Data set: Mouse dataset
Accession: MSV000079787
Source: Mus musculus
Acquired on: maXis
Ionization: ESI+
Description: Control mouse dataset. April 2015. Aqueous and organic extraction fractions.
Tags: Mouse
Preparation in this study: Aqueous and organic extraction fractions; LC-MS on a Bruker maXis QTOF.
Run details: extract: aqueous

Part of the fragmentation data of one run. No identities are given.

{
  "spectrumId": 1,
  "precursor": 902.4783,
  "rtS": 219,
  "productMz": [286.174,304.149,314.169,375.186,397.207,415.216,468.244,486.254,487.260,528.300,581.330,599.339,600.342,902.471],
  "int": [22,78,28,50,39,71,25,42,25,46,36,100,27,36]
}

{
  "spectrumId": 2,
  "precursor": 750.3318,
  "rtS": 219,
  "productMz": [143.118,147.078,201.124,217.118,229.120,231.095,245.077,286.139,328.113,346.124,385.135,441.192,488.226,516.226],
  "int": [100,71,75,87,64,60,81,59,74,73,77,70,61,82]
}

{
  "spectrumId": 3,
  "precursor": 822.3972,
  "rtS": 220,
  "productMz": [120.082,155.080,228.132,253.117,302.147,329.180,398.201,407.191,408.193,416.209,494.221,495.225,717.352,822.397],
  "int": [6,10,7,6,17,6,13,100,17,7,18,8,10,34]
}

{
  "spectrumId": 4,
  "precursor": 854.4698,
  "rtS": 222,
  "productMz": [243.108,314.148,410.202,425.176,442.203,538.260,555.287,556.286,623.351,640.372,651.343,668.370,669.370,854.462],
  "int": [23,17,16,16,20,32,54,21,16,19,43,100,30,20]
}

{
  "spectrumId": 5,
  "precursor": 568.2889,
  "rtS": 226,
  "productMz": [110.072,129.100,136.074,145.027,159.075,173.093,173.127,177.054,183.111,187.142,197.127,201.121,215.138,254.149],
  "int": [62,63,100,49,58,63,65,74,56,77,55,82,51,59]
}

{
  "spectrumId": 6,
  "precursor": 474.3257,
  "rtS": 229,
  "productMz": [120.079,129.103,130.084,136.075,173.127,183.111,197.132,199.109,199.178,201.124,213.120,215.138,229.115,242.153],
  "int": [100,53,53,50,60,77,63,56,53,84,55,85,62,53]
}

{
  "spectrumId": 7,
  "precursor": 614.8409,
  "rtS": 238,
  "productMz": [102.054,110.071,129.102,136.076,155.081,199.180,215.137,217.080,227.173,233.145,374.203,442.228,471.255,510.254],
  "int": [52,55,63,54,77,79,51,81,53,100,49,53,65,52]
}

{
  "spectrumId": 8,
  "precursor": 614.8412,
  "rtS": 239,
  "productMz": [110.070,129.103,155.082,171.112,199.180,215.136,217.083,227.174,233.148,286.174,294.180,356.217,374.201,442.224],
  "int": [90,92,67,68,80,66,81,100,67,62,93,74,76,73]
}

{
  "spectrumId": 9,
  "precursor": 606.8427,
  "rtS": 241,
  "productMz": [110.071,120.082,129.101,136.074,155.082,159.090,166.058,217.082,233.147,237.123,294.182,358.205,452.249,455.264],
  "int": [60,72,71,64,55,90,48,69,100,68,50,70,52,63]
}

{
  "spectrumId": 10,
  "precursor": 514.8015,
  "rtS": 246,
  "productMz": [120.082,129.103,136.075,159.092,171.112,186.123,187.108,199.181,201.122,206.098,214.116,215.139,229.152,251.123],
  "int": [100,99,59,80,61,96,70,59,87,62,73,60,76,79]
}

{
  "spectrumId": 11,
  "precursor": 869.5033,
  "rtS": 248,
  "productMz": [228.135,272.159,368.191,371.232,398.166,467.258,481.275,499.284,570.362,580.341,581.342,598.352,599.360,869.500],
  "int": [29,46,24,29,25,43,30,26,36,76,27,61,41,100]
}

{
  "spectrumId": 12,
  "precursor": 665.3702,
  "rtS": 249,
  "productMz": [110.070,120.082,155.082,183.150,187.109,199.106,201.122,216.098,229.119,229.151,244.128,246.148,258.143,300.152],
  "int": [57,42,40,40,47,39,100,43,85,42,42,52,39,44]
}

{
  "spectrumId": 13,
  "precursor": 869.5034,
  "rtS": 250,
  "productMz": [230.112,255.063,272.159,368.193,398.163,467.260,468.258,481.274,570.358,580.340,581.346,598.352,628.325,869.507],
  "int": [51,35,50,37,41,86,32,67,37,100,32,73,35,57]
}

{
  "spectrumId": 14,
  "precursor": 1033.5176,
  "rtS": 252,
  "productMz": [251.105,397.206,415.218,435.190,436.191,486.253,506.226,507.228,510.288,528.302,581.327,599.338,600.340,1033.518],
  "int": [14,23,29,100,29,25,40,14,15,28,18,71,16,43]
}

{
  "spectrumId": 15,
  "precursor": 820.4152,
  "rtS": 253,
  "productMz": [120.081,186.121,214.117,235.107,263.102,285.151,376.186,447.221,504.243,561.264,632.340,660.329,731.366,820.416],
  "int": [40,35,43,61,53,43,100,42,39,74,37,53,45,44]
}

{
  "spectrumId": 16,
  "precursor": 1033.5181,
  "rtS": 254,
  "productMz": [397.207,415.217,435.190,436.193,468.246,486.254,506.226,510.290,528.301,571.341,581.328,599.337,600.337,1033.523],
  "int": [29,27,100,15,20,21,33,11,31,17,21,61,19,32]
}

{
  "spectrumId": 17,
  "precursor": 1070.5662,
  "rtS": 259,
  "productMz": [294.181,438.236,481.274,491.263,509.272,725.343,726.340,838.427,839.429,855.479,933.508,951.509,952.511,1070.567],
  "int": [15,10,8,10,29,22,9,37,12,13,9,43,17,100]
}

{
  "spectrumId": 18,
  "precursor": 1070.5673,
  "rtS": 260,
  "productMz": [294.182,491.263,509.268,510.271,596.298,707.325,725.344,838.431,839.433,856.480,933.491,951.512,952.517,1070.568],
  "int": [9,11,31,12,12,12,17,35,12,10,9,40,20,100]
}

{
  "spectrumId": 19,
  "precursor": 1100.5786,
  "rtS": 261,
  "productMz": [243.137,539.285,641.350,755.365,756.369,781.406,868.443,870.453,913.490,963.513,981.525,1097.605,1098.554,1100.573],
  "int": [16,21,14,18,16,15,26,16,14,18,18,16,20,100]
}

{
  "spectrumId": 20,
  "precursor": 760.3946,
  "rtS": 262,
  "productMz": [159.088,211.143,226.116,262.117,329.179,368.193,382.206,386.199,400.220,471.290,499.283,500.288,685.364,760.390],
  "int": [52,25,23,46,40,23,25,43,81,39,100,27,39,47]
}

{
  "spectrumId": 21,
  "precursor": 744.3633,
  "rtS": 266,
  "productMz": [129.101,185.095,186.123,247.110,260.085,283.175,284.178,331.123,374.165,384.149,402.159,515.243,529.278,530.282],
  "int": [30,13,26,54,39,100,16,22,21,18,47,22,56,22]
}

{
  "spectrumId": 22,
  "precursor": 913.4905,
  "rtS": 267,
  "productMz": [203.135,294.190,327.129,412.217,440.214,441.221,494.292,529.260,530.260,628.335,803.434,804.443,911.430,913.484],
  "int": [8,8,44,11,16,8,11,100,20,20,23,9,7,16]
}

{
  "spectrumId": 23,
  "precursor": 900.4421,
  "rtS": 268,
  "productMz": [171.114,199.106,229.154,242.113,260.124,279.115,318.164,319.167,345.214,350.152,373.209,419.172,566.244,584.252],
  "int": [16,18,79,19,21,21,100,14,30,17,14,17,18,20]
}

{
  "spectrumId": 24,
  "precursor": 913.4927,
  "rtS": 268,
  "productMz": [120.080,212.102,293.188,309.117,327.129,412.221,440.212,494.299,529.259,530.261,628.333,803.435,804.443,913.490],
  "int": [9,8,11,9,33,15,15,13,100,32,16,20,19,16]
}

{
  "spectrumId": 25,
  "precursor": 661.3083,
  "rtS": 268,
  "productMz": [110.072,120.082,129.101,143.117,159.089,169.133,171.114,185.093,201.121,214.123,215.137,242.148,272.158,300.156],
  "int": [53,48,71,67,55,62,72,50,62,54,49,74,100,74]
}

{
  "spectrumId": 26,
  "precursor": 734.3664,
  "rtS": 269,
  "productMz": [110.070,136.077,185.091,187.106,195.076,201.124,211.142,213.087,228.134,257.120,271.061,327.124,345.140,681.353],
  "int": [57,72,57,63,58,76,84,67,57,90,60,100,77,89]
}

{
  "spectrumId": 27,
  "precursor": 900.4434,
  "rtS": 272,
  "productMz": [110.071,187.105,229.153,230.158,242.111,260.123,300.155,318.163,345.213,373.206,437.183,472.276,556.267,566.243],
  "int": [13,12,100,22,30,36,12,28,21,26,14,19,12,17]
}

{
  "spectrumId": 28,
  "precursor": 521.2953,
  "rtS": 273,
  "productMz": [120.080,129.101,136.075,166.085,185.091,199.179,215.139,227.176,231.113,243.133,271.059,272.063,273.065,277.117],
  "int": [6,3,4,9,3,11,4,7,7,4,100,22,3,13]
}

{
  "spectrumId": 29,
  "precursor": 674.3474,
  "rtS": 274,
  "productMz": [129.100,136.076,173.128,201.123,215.137,228.133,357.180,414.195,425.227,535.300,545.266,587.316,665.830,674.350],
  "int": [36,34,49,40,39,42,30,39,31,49,33,53,31,100]
}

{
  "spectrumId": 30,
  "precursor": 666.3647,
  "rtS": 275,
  "productMz": [120.081,130.051,147.075,173.127,187.143,200.137,201.122,215.138,217.128,228.134,229.151,233.163,255.146,296.195],
  "int": [99,47,86,79,70,37,66,48,38,42,47,75,39,100]
}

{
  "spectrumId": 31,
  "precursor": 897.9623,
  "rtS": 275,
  "productMz": [173.127,203.103,229.154,230.156,242.113,260.123,271.060,272.158,345.213,373.205,472.276,784.379,896.439,897.973],
  "int": [17,22,100,22,50,43,42,22,46,34,32,18,24,18]
}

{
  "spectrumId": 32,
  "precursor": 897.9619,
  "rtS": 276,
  "productMz": [229.153,230.156,242.112,251.100,260.123,271.061,345.212,373.208,380.144,472.272,493.225,649.838,896.430,897.968],
  "int": [100,28,31,26,44,43,39,38,55,25,19,20,19,23]
}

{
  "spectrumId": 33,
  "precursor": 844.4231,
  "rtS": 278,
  "productMz": [129.101,214.155,215.137,242.151,243.137,244.129,245.130,245.180,271.061,286.136,357.220,371.197,712.836,844.433],
  "int": [20,20,21,18,18,100,17,24,22,20,18,22,25,23]
}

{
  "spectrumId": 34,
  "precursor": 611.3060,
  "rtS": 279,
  "productMz": [110.072,120.080,129.101,136.075,147.111,173.127,174.130,187.104,201.125,211.147,226.151,244.091,244.164,260.194],
  "int": [13,40,43,48,17,100,22,15,24,13,17,14,15,26]
}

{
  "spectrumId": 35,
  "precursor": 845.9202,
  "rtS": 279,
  "productMz": [120.078,143.116,171.113,215.138,244.129,245.129,258.110,286.138,357.172,357.207,371.191,442.227,470.258,626.350],
  "int": [9,9,10,13,100,16,9,23,17,13,14,9,12,10]
}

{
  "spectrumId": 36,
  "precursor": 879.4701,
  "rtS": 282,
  "productMz": [136.076,185.161,242.148,243.134,355.232,406.194,484.270,548.267,647.340,648.342,661.359,760.411,772.887,879.468],
  "int": [42,50,99,43,69,53,100,41,100,50,39,73,46,52]
}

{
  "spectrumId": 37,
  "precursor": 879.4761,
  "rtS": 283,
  "productMz": [185.164,213.157,229.115,242.146,243.134,327.235,355.231,406.195,413.234,484.274,525.245,647.337,760.414,879.478],
  "int": [26,33,29,100,25,28,34,30,26,32,24,39,27,37]
}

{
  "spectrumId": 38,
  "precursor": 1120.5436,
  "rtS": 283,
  "productMz": [251.101,380.144,398.165,493.230,497.238,498.236,628.327,629.332,630.333,741.411,890.379,989.452,990.455,1120.549],
  "int": [18,23,33,13,32,11,100,36,12,15,16,21,9,59]
}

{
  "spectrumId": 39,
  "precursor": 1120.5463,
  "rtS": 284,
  "productMz": [251.102,287.136,380.147,398.165,497.234,610.319,611.302,628.330,629.332,741.413,890.382,989.456,990.443,1120.545],
  "int": [15,15,32,34,33,12,15,100,46,25,24,23,16,61]
}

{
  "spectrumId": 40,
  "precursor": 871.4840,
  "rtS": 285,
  "productMz": [243.108,312.135,330.140,425.213,426.197,443.225,556.307,557.299,608.310,625.328,626.318,643.331,644.344,871.486],
  "int": [61,48,37,82,28,45,65,31,27,39,43,85,32,100]
}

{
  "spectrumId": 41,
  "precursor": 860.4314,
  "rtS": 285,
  "productMz": [159.093,187.106,213.086,218.148,229.114,230.073,312.150,415.183,426.191,487.246,577.788,578.284,616.293,663.332],
  "int": [36,31,75,31,39,34,50,43,32,36,100,48,34,42]
}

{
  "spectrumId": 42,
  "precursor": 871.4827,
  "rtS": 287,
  "productMz": [129.103,215.138,226.080,229.152,243.107,312.129,330.136,425.211,443.224,556.305,625.325,626.330,643.337,871.485],
  "int": [37,54,41,48,89,38,65,80,84,47,43,33,95,100]
}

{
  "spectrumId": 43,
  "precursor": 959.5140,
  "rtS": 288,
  "productMz": [136.073,216.095,244.166,336.116,357.242,430.228,431.233,434.182,472.281,593.252,651.260,796.430,887.504,888.511],
  "int": [46,23,100,18,19,40,18,18,18,20,19,20,21,18]
}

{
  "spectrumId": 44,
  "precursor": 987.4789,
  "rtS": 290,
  "productMz": [159.090,173.128,201.122,202.126,272.171,314.210,403.210,429.234,531.265,646.295,647.300,731.355,759.380,987.478],
  "int": [18,69,100,20,92,21,37,31,33,31,24,19,19,49]
}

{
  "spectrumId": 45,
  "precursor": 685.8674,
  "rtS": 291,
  "productMz": [110.072,120.080,129.103,136.074,155.080,187.143,197.127,198.131,215.140,229.116,244.164,310.208,343.198,622.025],
  "int": [61,51,45,46,57,97,73,42,100,61,54,65,49,56]
}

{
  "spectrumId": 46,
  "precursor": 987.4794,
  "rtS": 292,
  "productMz": [173.127,175.113,201.121,272.170,314.207,403.210,429.235,530.279,531.265,646.294,647.297,759.373,887.426,987.479],
  "int": [100,26,62,91,36,41,20,26,29,25,23,34,20,31]
}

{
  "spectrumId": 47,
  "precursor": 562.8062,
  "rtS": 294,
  "productMz": [102.055,110.072,120.080,136.074,159.091,159.111,197.125,199.182,201.125,217.135,346.154,509.249,532.294,560.260],
  "int": [48,100,79,59,67,65,65,57,47,53,47,61,51,70]
}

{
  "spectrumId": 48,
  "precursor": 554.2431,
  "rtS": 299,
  "productMz": [120.080,173.127,197.127,199.183,300.168,337.247,500.205,518.218,519.233,520.219,536.234,537.234,538.235,554.243],
  "int": [4,3,3,3,3,3,9,18,5,3,26,9,5,100]
}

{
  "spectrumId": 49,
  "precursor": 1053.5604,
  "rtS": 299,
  "productMz": [126.021,337.251,355.261,462.265,463.267,480.275,481.279,498.282,502.257,520.264,538.279,539.280,540.277,997.488],
  "int": [7,10,8,27,11,68,27,12,19,15,100,34,11,9]
}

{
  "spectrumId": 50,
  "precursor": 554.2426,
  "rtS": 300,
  "productMz": [120.082,129.101,211.137,213.156,462.261,500.208,518.224,519.227,520.203,536.231,537.230,538.232,545.240,554.242],
  "int": [3,3,3,4,3,6,17,5,3,27,11,5,3,100]
}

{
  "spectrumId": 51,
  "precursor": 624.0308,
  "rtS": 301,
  "productMz": [393.970,455.985,475.993,477.987,540.004,558.014,622.029,624.031],
  "int": [2,2,2,4,10,3,100,2]
}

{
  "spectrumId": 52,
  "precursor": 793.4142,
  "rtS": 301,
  "productMz": [126.021,161.131,337.252,338.252,355.258,462.265,463.269,480.274,481.277,500.210,518.220,520.262,536.235,538.280],
  "int": [56,20,38,23,53,90,29,100,29,74,63,21,38,28]
}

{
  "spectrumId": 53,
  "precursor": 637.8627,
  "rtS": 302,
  "productMz": [136.075,171.145,175.119,199.142,199.179,200.184,213.160,227.174,228.177,244.168,256.141,284.137,326.241,344.177],
  "int": [14,12,16,13,95,13,14,100,20,12,18,18,30,17]
}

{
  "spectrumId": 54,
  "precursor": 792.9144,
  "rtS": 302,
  "productMz": [126.021,208.060,319.240,337.250,355.258,462.266,463.266,480.276,481.277,500.208,501.213,518.220,536.233,538.279],
  "int": [33,14,16,39,29,61,27,100,36,48,25,44,32,33]
}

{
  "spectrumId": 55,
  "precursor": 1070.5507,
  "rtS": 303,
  "productMz": [462.262,480.278,500.211,518.221,538.277,812.423,812.919,813.420,813.927,979.485,997.485,998.490,1015.494,1016.508],
  "int": [44,72,100,50,33,74,69,37,54,63,87,54,37,59]
}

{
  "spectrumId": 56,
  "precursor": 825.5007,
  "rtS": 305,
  "productMz": [155.079,199.179,227.173,284.122,369.211,397.206,462.263,480.272,486.253,487.254,510.288,599.331,623.373,825.499],
  "int": [9,9,21,40,8,31,9,9,100,24,10,16,14,20]
}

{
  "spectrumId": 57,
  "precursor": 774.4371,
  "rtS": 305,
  "productMz": [126.021,159.116,161.132,319.240,337.251,338.253,355.260,462.264,463.267,464.263,480.276,481.278,482.277,498.284],
  "int": [31,5,4,6,20,6,16,54,15,5,100,30,10,10]
}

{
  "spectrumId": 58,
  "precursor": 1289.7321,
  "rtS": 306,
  "productMz": [462.263,463.266,480.275,481.278,482.276,498.285,499.288,500.284,516.299,517.303,538.284,1031.583,1032.583,1033.580],
  "int": [28,9,100,33,10,23,6,5,12,5,5,19,11,6]
}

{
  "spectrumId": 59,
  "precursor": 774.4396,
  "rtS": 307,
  "productMz": [126.021,161.131,319.239,337.250,338.254,355.262,356.263,462.264,463.267,464.263,480.275,481.278,482.277,498.284],
  "int": [40,7,9,28,10,18,6,64,18,7,100,35,11,12]
}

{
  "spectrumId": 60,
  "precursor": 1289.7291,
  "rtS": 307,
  "productMz": [126.021,337.253,462.264,463.267,480.275,481.278,482.277,496.268,498.281,499.290,516.292,538.286,1031.582,1032.589],
  "int": [6,5,33,12,100,28,10,6,12,9,14,5,21,11]
}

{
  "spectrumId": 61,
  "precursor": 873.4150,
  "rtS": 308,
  "productMz": [231.061,231.169,273.071,388.097,389.097,473.181,496.268,501.181,502.185,572.216,573.219,643.251,644.256,756.330],
  "int": [18,14,11,63,13,32,9,77,18,100,25,72,19,19]
}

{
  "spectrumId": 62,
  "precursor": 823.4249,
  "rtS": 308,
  "productMz": [201.123,214.119,280.164,284.120,394.206,412.215,486.254,487.253,493.277,511.284,536.249,610.321,611.318,823.430],
  "int": [23,60,51,54,49,24,100,31,66,29,23,29,24,23]
}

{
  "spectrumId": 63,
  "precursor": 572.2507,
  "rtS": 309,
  "productMz": [120.079,130.069,175.119,184.068,185.083,516.183,534.194,535.197,552.218,553.218,554.238,555.242,556.214,570.237],
  "int": [28,30,24,26,23,41,74,41,86,50,100,28,24,41]
}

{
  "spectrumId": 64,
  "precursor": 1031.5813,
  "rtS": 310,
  "productMz": [126.021,335.236,460.249,462.264,463.269,478.259,479.264,480.275,481.277,496.270,497.275,498.282,514.282,515.285],
  "int": [12,12,16,38,11,31,12,100,27,71,25,18,25,11]
}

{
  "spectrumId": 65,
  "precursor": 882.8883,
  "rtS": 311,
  "productMz": [158.046,203.100,231.059,250.122,388.096,473.188,474.178,496.271,501.178,502.180,572.217,573.218,643.248,756.340],
  "int": [26,18,46,22,74,49,26,19,84,21,100,29,70,24]
}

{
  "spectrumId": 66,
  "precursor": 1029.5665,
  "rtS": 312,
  "productMz": [126.021,335.236,353.245,460.248,462.265,478.259,479.261,480.274,481.277,496.270,497.273,498.281,514.280,515.281],
  "int": [13,13,12,18,29,45,9,79,22,100,31,21,36,13]
}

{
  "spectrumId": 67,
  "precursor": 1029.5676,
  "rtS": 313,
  "productMz": [126.021,335.236,353.246,460.250,462.265,478.258,479.263,480.276,481.279,496.271,497.273,498.279,514.281,515.282],
  "int": [13,11,11,17,27,36,12,74,20,100,29,15,33,10]
}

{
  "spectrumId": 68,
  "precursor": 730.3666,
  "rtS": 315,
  "productMz": [155.078,157.134,185.128,187.108,203.071,205.118,215.136,228.132,256.137,264.137,298.207,299.211,502.194,706.303],
  "int": [41,36,100,38,40,46,42,37,41,50,63,38,60,78]
}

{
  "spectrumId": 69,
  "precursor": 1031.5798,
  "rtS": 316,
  "productMz": [126.022,337.250,460.248,462.265,463.269,478.259,479.262,480.275,481.278,496.270,497.273,498.282,514.280,515.283],
  "int": [19,11,12,53,15,28,12,100,34,63,29,20,20,11]
}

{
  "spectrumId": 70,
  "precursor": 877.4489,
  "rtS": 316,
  "productMz": [120.081,136.076,148.004,187.104,191.116,211.143,252.136,279.132,280.140,298.172,323.202,351.203,629.322,630.332],
  "int": [12,12,12,15,12,12,15,100,16,11,15,44,56,33]
}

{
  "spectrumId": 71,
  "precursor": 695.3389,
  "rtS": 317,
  "productMz": [120.082,129.103,130.068,159.086,175.085,187.071,187.107,201.125,306.160,334.150,457.246,463.193,464.201,528.284],
  "int": [47,31,35,36,38,29,33,36,47,100,53,94,41,33]
}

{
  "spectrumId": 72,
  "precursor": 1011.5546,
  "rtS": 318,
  "productMz": [126.021,335.233,353.246,460.249,462.265,463.269,478.260,479.262,480.275,481.282,496.269,497.276,498.279,514.282],
  "int": [22,15,11,19,20,10,44,14,58,14,100,36,15,11]
}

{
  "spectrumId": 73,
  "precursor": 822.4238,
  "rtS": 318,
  "productMz": [129.101,136.072,173.126,201.119,217.135,229.115,245.129,261.155,316.167,344.146,429.237,457.225,564.776,604.299],
  "int": [66,47,42,66,94,50,96,79,50,100,43,91,51,58]
}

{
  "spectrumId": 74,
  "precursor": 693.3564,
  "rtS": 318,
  "productMz": [120.078,159.092,175.086,183.114,187.103,201.124,306.157,307.162,316.130,334.154,335.155,463.195,464.199,562.269],
  "int": [45,44,100,19,24,31,97,29,28,96,21,86,29,20]
}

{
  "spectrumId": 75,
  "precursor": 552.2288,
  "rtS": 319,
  "productMz": [104.054,110.073,129.102,136.074,159.092,187.142,244.112,245.075,518.224,534.218,535.225,536.234,537.246,552.227],
  "int": [4,9,11,5,4,7,5,6,10,16,8,33,6,100]
}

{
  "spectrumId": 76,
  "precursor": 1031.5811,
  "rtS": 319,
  "productMz": [126.021,335.234,460.252,462.265,463.267,478.262,479.265,480.276,481.281,482.276,496.271,497.271,498.281,514.284],
  "int": [22,11,13,41,18,19,12,100,27,14,59,19,18,17]
}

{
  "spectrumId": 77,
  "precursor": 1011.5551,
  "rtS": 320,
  "productMz": [126.020,335.233,353.244,460.252,462.263,478.258,479.261,480.274,481.273,496.269,497.276,498.279,514.278,755.389],
  "int": [20,16,18,17,26,41,14,51,21,100,47,17,12,11]
}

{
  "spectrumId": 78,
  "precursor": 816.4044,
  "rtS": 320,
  "productMz": [120.080,126.021,175.117,212.106,216.099,229.154,272.167,387.267,479.267,481.280,526.222,536.268,643.654,813.483],
  "int": [100,38,37,34,58,33,36,40,42,40,39,39,33,44]
}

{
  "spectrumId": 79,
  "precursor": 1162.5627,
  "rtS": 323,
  "productMz": [201.121,316.149,357.177,538.270,601.228,704.328,714.315,715.324,732.327,845.403,994.858,1045.480,1058.864,1162.560],
  "int": [29,34,30,27,23,32,44,25,59,64,25,27,25,100]
}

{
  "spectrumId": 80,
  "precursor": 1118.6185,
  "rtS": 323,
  "productMz": [227.171,248.122,284.141,326.242,385.186,425.307,489.299,513.242,531.254,532.256,588.369,694.323,695.319,1118.620],
  "int": [12,13,13,12,17,16,13,14,100,35,15,36,14,36]
}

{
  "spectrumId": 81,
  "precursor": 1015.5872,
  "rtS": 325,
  "productMz": [126.021,335.245,342.181,460.246,462.263,464.280,465.284,478.259,480.275,481.281,482.292,496.271,497.278,514.273],
  "int": [29,16,15,19,32,89,29,19,100,49,23,40,20,16]
}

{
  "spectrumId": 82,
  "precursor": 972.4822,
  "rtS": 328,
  "productMz": [158.045,173.127,201.120,355.232,388.096,473.180,501.183,572.217,573.220,643.258,644.260,756.335,757.332,970.478],
  "int": [20,21,18,18,48,28,39,100,24,82,23,61,35,18]
}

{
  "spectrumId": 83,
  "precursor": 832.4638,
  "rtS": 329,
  "productMz": [169.132,173.130,197.128,223.106,251.100,252.103,270.107,310.211,311.215,364.184,542.292,650.874,651.379,673.384],
  "int": [57,24,59,80,100,19,19,44,21,25,20,60,29,25]
}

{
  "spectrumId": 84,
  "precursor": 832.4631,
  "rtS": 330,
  "productMz": [129.099,147.112,169.132,197.128,198.131,215.140,223.109,251.102,310.209,346.168,364.183,496.276,650.875,651.390],
  "int": [57,33,77,91,36,42,100,86,71,34,47,42,62,41]
}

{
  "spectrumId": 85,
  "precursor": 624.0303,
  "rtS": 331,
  "productMz": [393.970,413.976,455.986,475.993,477.988,540.005,558.015,622.029,624.033],
  "int": [3,2,2,2,4,12,5,100,3]
}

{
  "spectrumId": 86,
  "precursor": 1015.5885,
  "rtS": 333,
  "productMz": [337.251,338.255,462.265,463.267,464.273,478.261,480.276,481.278,482.284,496.271,498.285,499.289,516.294,517.301],
  "int": [19,5,100,29,16,4,50,15,4,4,25,8,10,6]
}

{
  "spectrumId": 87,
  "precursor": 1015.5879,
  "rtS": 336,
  "productMz": [208.062,319.238,337.250,338.256,462.266,463.266,464.273,465.287,480.275,481.279,482.277,498.285,499.285,516.296],
  "int": [3,4,13,5,100,30,7,3,41,13,4,24,9,8]
}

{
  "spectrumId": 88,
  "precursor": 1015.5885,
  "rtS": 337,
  "productMz": [126.021,337.250,338.250,462.265,463.268,464.272,465.279,480.274,481.276,482.279,498.286,499.288,516.295,517.299],
  "int": [7,23,7,100,34,16,6,48,15,8,29,9,10,4]
}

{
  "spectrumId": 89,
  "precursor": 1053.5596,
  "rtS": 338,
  "productMz": [337.251,338.255,413.265,462.265,463.269,480.276,481.280,498.284,500.210,516.295,520.266,538.278,539.280,1053.559],
  "int": [14,11,13,100,36,46,16,28,12,13,27,88,33,12]
}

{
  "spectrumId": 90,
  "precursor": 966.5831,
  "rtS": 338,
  "productMz": [201.124,244.162,296.195,297.194,314.205,357.249,385.243,462.261,513.303,524.280,839.488,840.486,849.508,966.581],
  "int": [53,100,67,31,32,52,58,66,31,38,32,29,41,46]
}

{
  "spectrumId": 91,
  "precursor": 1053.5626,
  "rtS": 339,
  "productMz": [337.248,413.260,462.265,463.267,464.268,480.273,498.286,500.210,502.257,520.267,538.279,539.282,1033.509,1053.557],
  "int": [19,14,94,30,12,40,37,14,13,27,100,34,11,14]
}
